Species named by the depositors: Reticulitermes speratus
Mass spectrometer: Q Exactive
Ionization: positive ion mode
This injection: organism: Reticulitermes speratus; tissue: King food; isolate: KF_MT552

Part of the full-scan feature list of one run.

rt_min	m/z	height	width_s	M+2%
13.44	373.9629	1.1e5	8	-
13.44	303.8851	1.1e5	8	-
13.44	350.9468	9.3e4	18	-
13.44	359.9935	9.1e4	8	-
13.44	331.9155	6.3e4	21	-
13.44	354.3365	5.6e4	10	-
13.44	392.9938	5.4e4	38	-
13.44	364.9863	5.3e4	167	-
13.44	320.9442	4.3e4	95	-
13.44	446.1967	4.1e4	66	-
13.44	314.9435	4.1e4	32	-
13.44	367.9855	4.0e4	70	-
13.47	301.1264	8.1e4	192	-
13.47	433.8418	4.8e4	16	-
13.47	696.4383	4.3e4	30	-
13.51	482.4054	5.7e4	81	-
13.51	343.1740	4.7e4	101	-
13.51	566.3175	4.6e4	122	-
13.51	504.2808	4.1e4	239	-
13.51	452.3948	4.1e4	8	-
13.51	230.1237	3.9e4	47	-
13.54	532.3516	1.9e5	10	-
13.54	352.1664	1.5e5	10	-
13.54	363.3108	1.3e5	10	-
13.60	496.3399	1.5e5	12	-
13.60	576.3774	1.0e5	12	-
13.60	460.2539	4.3e4	136	-
13.64	374.2179	1.1e5	20	-
13.64	446.1600	7.6e4	12	-
13.64	620.4037	7.3e4	10	-
13.64	441.2037	6.0e4	14	-
13.64	433.1679	5.6e4	14	-
13.64	422.2901	5.3e4	20	-
13.64	404.1928	4.5e4	34	-
13.64	496.4211	4.0e4	8	-
13.67	304.3028	1.2e5	66	-
13.67	304.1985	8.7e4	28	-
13.67	548.1918	8.4e4	12	-
13.67	458.2337	8.3e4	18	-
13.67	424.1522	6.5e4	14	-
13.67	439.2023	6.4e4	8	-
13.67	621.2025	5.8e4	12	-
13.67	479.2180	5.7e4	14	-
13.67	405.2427	4.7e4	10	-
13.67	485.2086	4.5e4	10	-
13.67	607.1505	4.3e4	12	-
13.67	476.2494	4.2e4	163	-
13.67	407.1736	4.0e4	10	-
13.71	527.8589	2.2e5	12	-
13.71	742.3636	1.5e5	10	-
13.71	444.1815	1.4e5	12	-
13.71	680.3913	1.4e5	10	-
13.71	758.3352	1.4e5	8	-
13.71	448.2004	1.3e5	12	-
13.71	325.2346	1.3e5	12	-
13.71	694.3876	1.2e5	8	-
13.71	706.4421	1.2e5	12	-
13.71	656.4151	1.0e5	8	-
13.71	726.3975	1.0e5	10	-
13.71	309.2609	9.4e4	10	-
13.71	402.1812	8.5e4	6	-
13.71	651.4392	7.5e4	8	-
13.71	741.4148	7.2e4	10	-
13.71	757.3279	6.9e4	8	-
13.71	412.2544	6.6e4	18	-
13.71	432.2230	6.5e4	55	-
13.71	759.4148	5.8e4	8	-
13.71	442.2079	5.8e4	12	-
13.71	679.4226	5.6e4	8	-
13.71	457.2485	5.2e4	14	-
13.71	470.2599	5.0e4	34	-
13.71	434.1745	4.5e4	10	-
13.71	390.2488	4.5e4	115	-
13.71	388.2329	4.3e4	74	-
13.71	354.2126	4.1e4	16	-
13.71	418.2072	4.0e4	44	-
13.71	504.2409	4.0e4	18	-
13.71	536.3070	3.9e4	28	-
13.74	483.2567	1.9e5	12	-
13.74	443.1959	1.8e5	16	-
13.74	431.2853	1.3e5	16	-
13.74	405.2790	1.2e5	14	68
13.74	455.1929	1.1e5	16	-
13.74	562.1525	9.6e4	12	-
13.74	304.3122	7.6e4	12	-
13.74	395.1958	6.7e4	12	-
13.74	417.2068	6.0e4	14	-
13.74	697.4435	5.9e4	12	-
13.74	478.2276	5.6e4	10	-
13.74	546.1801	5.4e4	14	-
13.74	477.2235	5.4e4	85	-
13.74	304.2925	5.0e4	42	-
13.74	445.2225	4.5e4	14	-
13.74	402.2124	4.0e4	40	-
13.74	488.2859	4.0e4	91	-
13.74	324.2016	4.0e4	98	-
13.74	374.1811	4.0e4	99	-
13.77	470.1575	7.5e4	14	-
13.77	527.1489	5.9e4	14	-
13.77	484.2096	5.0e4	14	-
13.77	487.1297	4.7e4	12	-
13.77	578.1970	4.6e4	12	-
13.77	348.1656	4.5e4	415	-
13.83	281.2474	8.7e4	12	-
13.83	316.2845	6.9e4	16	-
13.83	305.0550	4.0e4	233	-
13.87	299.2581	9.0e4	14	-
13.87	304.2768	6.3e4	120	-
13.87	263.2368	4.9e4	54	-
13.90	278.2478	1.4e5	10	-
13.90	316.0020	4.4e4	43	-
13.93	336.0079	1.1e5	218	-
13.93	259.0787	1.1e5	133	-
13.93	302.9721	8.0e4	143	-
13.93	287.2379	5.8e4	60	-
13.93	232.0060	4.6e4	81	-
13.93	546.4003	4.1e4	16	-
13.96	326.3051	1.9e5	8	-
13.96	573.9002	1.7e5	6	-
14.00	385.3314	1.4e5	8	-
14.00	312.9428	9.5e4	12	-
14.00	308.2942	8.7e4	8	-
14.00	331.9738	8.4e4	16	-
14.00	418.3526	7.9e4	12	-
14.00	271.9163	6.8e4	12	-
14.00	403.3422	6.7e4	8	-
14.00	318.9436	6.0e4	18	-
14.00	317.9853	5.4e4	10	-
14.04	289.9898	1.3e5	10	-
14.04	332.9594	1.3e5	8	-
14.04	338.2177	4.1e4	94	-
14.07	350.3265	9.5e4	30	-
14.07	304.2968	6.6e4	8	-
14.07	307.9764	5.6e4	168	-
14.11	432.2958	1.1e5	22	-
14.11	227.0703	8.0e4	141	-
14.11	438.3790	6.0e4	91	-
14.11	500.3954	4.4e4	40	-
14.11	480.2808	4.1e4	76	-
14.14	231.9709	7.0e4	109	-
14.14	514.4108	6.4e4	26	-
14.14	378.2489	4.4e4	100	-
14.14	259.9658	4.2e4	56	-
14.14	433.8419	4.2e4	28	-
14.17	480.3084	2.3e5	12	-
14.17	373.9629	2.2e5	12	-
14.17	353.3525	2.1e5	10	-
14.17	319.2993	2.1e5	10	-
14.17	334.9596	1.3e5	8	-
14.17	223.9884	1.0e5	10	-
14.17	331.9154	1.0e5	10	-
14.17	364.9864	9.8e4	8	-
14.17	359.9931	8.5e4	10	-
14.17	354.9321	7.9e4	18	-
14.17	276.1209	7.0e4	18	-
14.17	320.9441	6.6e4	22	-
14.17	502.3740	5.3e4	56	-
14.17	336.9554	5.0e4	10	-
14.17	238.0500	5.0e4	48	-
14.17	624.2362	4.7e4	102	-
14.17	570.4577	4.5e4	77	-
14.17	372.2014	4.0e4	26	-
14.20	376.3186	1.3e5	10	-
14.20	306.2999	8.5e4	20	-
14.26	690.4581	1.3e5	8	-
14.26	242.2115	7.5e4	8	-
14.26	244.0605	4.3e4	209	-
14.26	486.3794	4.1e4	79	-
14.30	345.0180	8.4e4	50	-
14.30	350.0602	6.4e4	141	-
14.33	418.3528	2.0e5	11	-
14.33	390.3215	1.9e5	11	-
14.33	355.2844	1.3e5	13	-
14.33	401.3262	6.9e4	9	-
14.33	383.3157	5.8e4	11	-
14.33	395.2769	4.3e4	9	-
14.38	526.4316	5.6e4	121	-
14.38	388.8439	5.1e4	9	-
14.41	289.9899	1.7e5	13	-
14.41	332.9594	1.6e5	11	-
14.41	312.9427	1.4e5	9	-
14.41	331.9738	1.2e5	15	-
14.41	271.9165	1.1e5	9	-
14.41	318.9433	1.1e5	9	-
14.41	247.9432	8.8e4	13	-
14.41	358.9955	8.8e4	9	-
14.41	463.1185	7.7e4	9	-
14.41	275.9382	7.2e4	11	-
14.41	336.9094	6.7e4	9	-
14.41	243.0430	6.4e4	13	-
14.41	330.9153	6.4e4	20	-
14.41	317.9853	5.1e4	20	-
14.41	518.2965	4.0e4	25	-
14.45	278.2479	1.0e5	12	-
14.45	234.9470	5.8e4	11	-
14.45	289.2736	4.4e4	97	-
14.48	691.1131	2.0e5	10	-
14.48	384.3473	1.1e5	12	-
14.48	392.3138	6.9e4	6	-
14.48	354.3364	6.8e4	10	-
